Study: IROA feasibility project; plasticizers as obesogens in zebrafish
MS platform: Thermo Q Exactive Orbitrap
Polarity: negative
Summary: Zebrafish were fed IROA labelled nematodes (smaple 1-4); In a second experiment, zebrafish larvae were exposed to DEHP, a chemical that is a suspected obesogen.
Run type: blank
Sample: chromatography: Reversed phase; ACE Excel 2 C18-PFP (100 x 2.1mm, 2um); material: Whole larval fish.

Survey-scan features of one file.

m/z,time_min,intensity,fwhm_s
134.865,0.74,3.6e4,31
256.975,0.74,2.9e4,2
84.951,0.74,2.5e4,2
107.986,0.74,2.2e4,1
220.855,0.74,1.7e4,3
215.033,0.74,1.5e5,3
241.758,0.74,5.1e4,2
139.001,0.74,2.4e4,2
103.002,0.74,2.3e4,3
229.882,0.74,2.3e4,2
126.000,0.74,2.2e4,1
213.997,0.74,1.8e4,2
96.986,0.74,1.7e4,1
174.986,0.75,1.2e5,2
290.015,0.75,1.0e5,1
105.017,0.75,8.0e4,3
175.009,0.75,7.1e4,2
172.005,0.75,7.1e4,4
215.996,0.75,6.6e4,4
235.005,0.75,6.4e4,2
173.990,0.75,5.4e4,2
289.020,0.75,5.0e4,1
203.799,0.75,5.0e4,4
218.993,0.75,4.9e4,2
104.020,0.75,4.8e4,2
243.755,0.75,3.5e4,2
239.760,0.75,3.2e4,2
257.024,0.75,2.8e4,2
258.021,0.75,2.6e4,1
184.006,0.75,2.4e4,2
121.012,0.75,2.3e4,2
216.012,0.75,2.1e4,2
244.016,0.75,2.0e4,1
144.028,0.75,1.9e4,1
146.012,0.75,1.8e4,1
190.998,0.75,2.0e5,2
245.012,0.75,1.7e5,1
190.002,0.75,1.6e5,2
234.008,0.75,8.2e4,1
291.013,0.75,7.8e4,1
213.018,0.75,7.8e4,2
113.988,0.75,7.1e4,3
221.009,0.75,4.8e4,2
131.013,0.75,4.1e4,2
220.012,0.75,3.9e4,2
200.009,0.75,3.1e4,2
158.991,0.75,2.9e4,1
130.017,0.75,2.9e4,1
230.881,0.75,2.6e4,4
130.889,0.75,2.5e4,1
262.038,0.75,2.0e4,1
102.005,0.75,1.8e4,1
131.998,0.75,1.7e5,4
214.014,0.75,9.2e4,2
158.892,0.75,6.4e4,5
204.005,0.75,3.3e4,2
136.877,0.75,3.0e4,3
276.020,0.75,2.6e4,1
180.875,0.75,2.5e4,3
171.009,0.75,2.0e4,2
203.997,0.75,1.9e4,2
277.016,0.75,1.8e4,1
144.869,0.76,1.9e5,4
189.002,0.76,1.3e5,2
84.008,0.76,8.1e4,10
233.009,0.76,8.0e4,1
188.006,0.76,6.2e4,1
214.853,0.76,6.0e4,5
232.013,0.76,5.3e4,1
160.990,0.76,4.3e4,2
98.966,0.76,4.3e4,4
207.013,0.76,2.9e4,2
243.990,0.76,1.7e4,2
186.969,0.76,1.7e4,2
206.016,0.76,1.7e4,1
264.860,0.76,1.8e5,3
76.958,0.76,1.0e5,4
132.921,0.76,9.2e4,3
264.781,0.76,6.8e4,3
260.787,0.76,6.6e4,3
174.942,0.76,6.0e4,4
266.858,0.76,5.8e4,3
230.975,0.76,3.8e4,5
346.799,0.76,3.8e4,3
208.899,0.76,3.6e4,3
120.949,0.76,3.5e4,3
402.760,0.76,3.2e4,3
177.980,0.76,2.7e4,2
394.881,0.76,2.2e4,3
94.980,0.76,1.8e4,2
89.075,0.77,1.1e5,3
262.783,0.77,1.0e5,3
146.046,0.77,8.1e4,2
288.840,0.77,7.8e4,3
88.899,0.77,7.1e4,3
212.856,0.77,6.6e4,4
340.861,0.77,6.1e4,3
134.918,0.77,6.0e4,3
342.803,0.77,5.3e4,2
177.844,0.77,4.1e4,4
